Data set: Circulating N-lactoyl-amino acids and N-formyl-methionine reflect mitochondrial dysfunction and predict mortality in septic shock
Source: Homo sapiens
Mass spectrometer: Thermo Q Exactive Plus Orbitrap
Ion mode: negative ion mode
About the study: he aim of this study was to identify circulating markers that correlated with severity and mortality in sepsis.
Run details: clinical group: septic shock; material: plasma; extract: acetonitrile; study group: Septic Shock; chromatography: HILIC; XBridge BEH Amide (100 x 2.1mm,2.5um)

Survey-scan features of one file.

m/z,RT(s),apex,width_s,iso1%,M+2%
164.000,294,9.9e4,5,-,-
136.892,294,8.8e4,14,-,-
331.091,294,7.9e4,6,-,-
334.095,294,7.5e4,9,-,-
191.108,294,7.3e4,11,-,-
534.050,294,6.5e4,6,-,-
397.116,296,6.8e5,18,15,-
210.038,296,4.9e5,11,-,-
174.077,296,4.5e5,7,-,-
206.010,296,3.4e5,11,-,-
369.121,296,3.3e5,13,-,-
356.120,296,3.0e5,8,-,-
150.017,296,2.5e5,7,-,-
279.109,296,2.1e5,6,-,-
93.010,296,1.5e5,53,-,-
504.188,296,1.3e5,5,-,-
185.994,296,1.3e5,6,-,-
900.862,296,1.1e5,5,-,-
427.126,296,1.0e5,9,-,-
176.002,296,8.9e4,6,-,-
324.037,296,8.9e4,6,-,-
306.087,296,8.6e4,11,-,-
90.010,296,7.3e4,47,-,-
288.014,296,6.9e4,7,-,-
180.097,296,4.6e4,12,-,-
334.081,297,5.8e5,9,-,-
185.057,297,3.9e5,5,-,-
229.083,297,3.4e5,6,-,-
223.098,297,2.4e5,7,-,-
298.160,297,1.8e5,11,-,-
179.108,297,1.3e5,7,-,-
399.131,297,1.1e5,6,-,-
529.192,298,8.2e5,5,26,-
264.093,298,4.3e5,5,-,-
272.062,298,1.7e5,14,-,-
109.041,298,1.7e5,9,-,-
255.087,298,7.7e4,8,-,-
234.976,298,4.8e4,5,-,-
293.069,299,5.8e5,5,-,-
315.093,299,3.7e5,5,-,-
387.115,299,3.3e5,8,-,-
158.989,299,4.7e4,6,-,-
124.002,300,2.5e5,49,-,-
247.093,300,1.6e5,6,-,-
116.972,300,1.5e5,6,-,-
158.003,300,9.0e4,6,-,-
118.969,300,5.7e4,5,-,-
98.025,301,1.1e6,6,-,-
209.067,301,9.1e5,8,-,-
180.034,301,8.1e5,8,-,-
213.113,301,6.4e5,7,15,-
245.139,301,5.6e5,6,-,-
264.088,301,5.3e5,9,-,-
346.145,301,3.8e5,5,-,-
341.109,301,3.0e5,8,-,-
208.073,301,1.7e5,5,-,-
275.054,301,1.4e5,6,-,-
112.040,301,1.0e5,18,-,-
108.030,301,8.5e4,6,-,-
242.052,303,1.1e6,10,-,-
366.151,303,1.1e6,8,-,-
203.067,303,1.1e6,6,-,-
243.124,303,1.1e6,6,-,-
357.104,303,9.8e5,9,13,-
217.048,303,8.1e5,8,-,-
172.098,303,7.9e5,7,-,-
310.091,303,6.9e5,5,-,-
241.108,303,6.6e5,6,-,-
173.093,303,5.9e5,7,-,-
79.957,303,5.7e5,7,-,-
169.062,303,5.5e5,13,-,-
360.097,303,5.3e5,6,-,-
518.203,303,5.1e5,8,29,-
291.103,303,4.9e5,8,-,-
292.140,303,4.8e5,15,-,-
202.072,303,4.7e5,8,-,-
146.082,303,4.2e5,8,-,-
283.068,303,4.0e5,6,-,-
352.161,303,4.0e5,7,-,-
248.072,303,3.7e5,15,-,-
363.124,303,3.2e5,10,-,-
259.119,303,3.0e5,8,-,-
219.045,303,2.9e5,7,-,-
225.007,303,2.8e5,7,-,-
506.151,303,2.7e5,7,-,-
161.009,303,2.7e5,9,-,-
278.062,303,2.6e5,5,-,-
242.034,303,2.5e5,5,-,-
326.146,303,2.2e5,6,-,-
235.082,303,1.5e5,12,-,-
302.155,303,1.5e5,5,-,-
157.123,303,1.4e5,54,-,-
181.009,303,1.2e5,12,-,-
99.020,303,1.2e5,47,-,-
353.120,303,1.2e5,5,-,-
201.088,303,1.1e5,6,-,-
372.097,303,1.1e5,8,-,-
296.135,304,7.2e5,7,-,-
357.161,304,6.4e5,6,-,-
299.136,304,4.8e5,5,-,-
437.135,304,4.0e5,7,-,-
132.037,304,4.0e5,6,-,-
130.051,304,3.4e5,21,-,-
348.051,304,3.4e5,7,-,-
125.007,304,2.9e5,6,-,-
156.078,304,2.9e5,5,-,-
192.034,304,2.7e5,12,-,-
567.318,304,2.3e5,12,-,-
353.156,304,2.3e5,5,-,-
243.135,304,2.1e5,14,-,-
299.063,304,2.1e5,6,-,-
383.133,304,1.5e5,5,-,-
311.116,304,1.5e5,3,-,-
174.060,304,1.5e5,9,-,-
370.181,304,1.4e5,7,-,-
185.057,305,1.2e6,5,-,-
201.113,305,1.1e6,6,-,-
240.099,305,8.7e5,6,-,-
272.098,305,6.4e5,13,-,-
364.161,305,4.0e5,8,-,-
117.033,305,3.8e5,13,-,-
113.028,305,3.6e5,10,-,-
176.056,305,2.6e5,9,-,-
88.996,305,2.3e5,10,-,-
195.033,305,2.1e5,6,-,-
370.156,305,1.9e5,9,-,-
204.088,305,1.8e5,8,-,-
293.176,305,1.7e5,9,-,-
401.697,306,1.3e6,6,30,-
99.009,306,1.2e6,9,-,-
269.088,306,1.2e6,13,15,-
117.038,306,1.1e6,13,-,-
379.146,306,9.8e5,16,-,-
184.098,306,9.3e5,9,-,-
311.666,306,7.8e5,6,-,-
244.094,306,7.0e5,12,-,-
179.045,306,6.3e5,15,-,-
89.028,306,6.2e5,12,-,-
283.103,306,5.8e5,12,-,-
491.729,306,5.8e5,6,-,-
179.136,306,4.7e5,14,-,-
404.708,306,4.6e5,6,-,-
364.137,306,4.4e5,12,-,-
175.025,306,4.4e5,20,-,-
313.115,306,3.9e5,13,-,-
178.977,306,3.6e5,8,-,-
275.108,306,3.6e5,13,-,-
191.056,306,3.5e5,17,-,-
120.057,306,3.5e5,13,-,-
401.076,306,3.1e5,8,-,-
77.015,306,3.1e5,10,-,-
89.053,306,3.1e5,12,-,-
153.092,306,3.0e5,8,-,-
264.072,306,2.7e5,13,-,-
241.093,306,2.5e5,5,-,-
179.021,306,2.4e5,13,-,-
104.062,306,2.2e5,10,-,-
254.053,306,2.1e5,7,-,-
135.068,306,2.1e5,10,-,-
113.065,306,1.8e5,10,-,-
159.066,306,1.8e5,7,-,-
71.034,306,1.7e5,9,-,-
210.075,306,1.7e5,8,-,-
267.079,306,1.7e5,10,-,-
624.339,306,1.6e5,5,-,-
91.059,306,1.3e5,9,-,-
299.098,307,1.3e6,6,-,-
271.067,307,9.7e5,14,-,-
88.040,307,9.2e5,3,-,-
133.051,307,8.2e5,6,-,-
259.076,307,8.2e5,14,-,-
179.063,307,7.9e5,12,-,-
112.017,307,7.1e5,10,-,-
249.061,307,7.0e5,5,-,-
318.114,307,6.9e5,5,-,-
305.118,307,6.4e5,6,-,-
325.125,307,5.6e5,6,-,-
485.167,307,5.4e5,3,-,-
159.030,307,5.1e5,14,-,-
222.047,307,5.0e5,9,-,-
86.025,307,4.4e5,5,-,-
89.027,307,4.2e5,8,-,-
244.076,307,4.0e5,5,-,-
321.080,307,4.0e5,15,-,-
127.051,307,3.7e5,10,-,-
394.135,307,3.7e5,9,-,-
277.087,307,3.2e5,13,-,-
127.040,307,3.1e5,6,-,-
96.017,307,2.7e5,14,-,-
237.091,307,2.4e5,13,-,-
257.071,307,2.0e5,7,-,-
84.009,307,2.0e5,16,-,-
227.079,307,2.0e5,13,-,-
307.084,307,1.6e5,8,-,-
125.053,307,1.5e5,7,-,-
279.037,307,1.5e5,21,-,-
342.123,308,1.3e6,5,27,-
329.109,308,8.9e5,9,18,-
104.035,308,6.5e5,12,-,-
81.035,308,4.6e5,12,-,-
